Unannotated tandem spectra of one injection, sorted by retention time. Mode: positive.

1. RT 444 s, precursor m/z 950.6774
853.5817  57; 795.5462  63; 679.4613  72; 621.4210  80; 563.3727  58; 447.2990  77; 302.2101  62; 273.1840  79; 175.1313  77; 117.0864  100.

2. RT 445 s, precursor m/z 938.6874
349.2569  36; 291.2119  50; 262.1923  76; 233.1726  83; 175.1317  91; 166.1265  36; 157.1174  51; 117.0852  100; 101.0886  36; 99.0745  45.

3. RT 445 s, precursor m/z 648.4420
648.4402  58; 338.1089  16; 337.1022  100; 291.2207  2; 233.1725  3; 175.1293  2; 166.1169  2; 99.0759  2; 87.0353  2.

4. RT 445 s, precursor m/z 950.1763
737.4938  91; 679.4649  78; 621.4146  100; 563.3759  78; 505.3310  67; 447.2953  84; 273.1871  90; 244.1632  60; 215.1415  77; 117.0839  79.

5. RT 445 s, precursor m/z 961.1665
961.1635  100; 959.1854  3; 958.7263  2; 958.1888  2; 957.7166  4; 795.5377  2; 737.5337  1; 563.3702  2; 508.3927  1; 365.1390  1.

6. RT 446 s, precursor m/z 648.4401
648.4398  49; 339.1039  3; 338.1078  16; 337.1038  100; 117.0847  2.

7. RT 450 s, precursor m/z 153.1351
153.1339  100; 137.0925  3; 125.1033  2; 125.0602  3; 123.0669  2; 111.0627  3.

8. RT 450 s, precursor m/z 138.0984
138.0995  100; 122.0806  2; 121.0735  4; 108.0743  3; 97.0686  5; 95.0870  3.

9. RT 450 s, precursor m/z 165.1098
165.1097  100; 148.0855  12; 144.0988  8; 125.0784  7; 125.0639  8; 124.0750  11; 123.0885  7; 105.9374  7; 83.0540  19; 79.0495  10.

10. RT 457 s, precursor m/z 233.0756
233.0772  100; 215.0315  7; 209.0633  32; 207.0520  6; 197.0137  12; 179.8779  6; 179.0001  12; 170.9362  7; 168.9419  7; 131.0019  6.

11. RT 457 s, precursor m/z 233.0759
233.0749  100; 225.0648  10; 218.0717  17; 209.0620  16; 191.0083  8; 186.9315  10; 166.0554  9; 118.9589  7; 105.0283  21; 100.9820  10.

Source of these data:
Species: Homo sapiens
Instrument: maXis
Study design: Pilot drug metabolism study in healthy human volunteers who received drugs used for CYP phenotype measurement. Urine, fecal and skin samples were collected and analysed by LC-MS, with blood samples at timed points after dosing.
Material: skin
Clinical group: healthy
Project: DrugMetabolism
Keywords: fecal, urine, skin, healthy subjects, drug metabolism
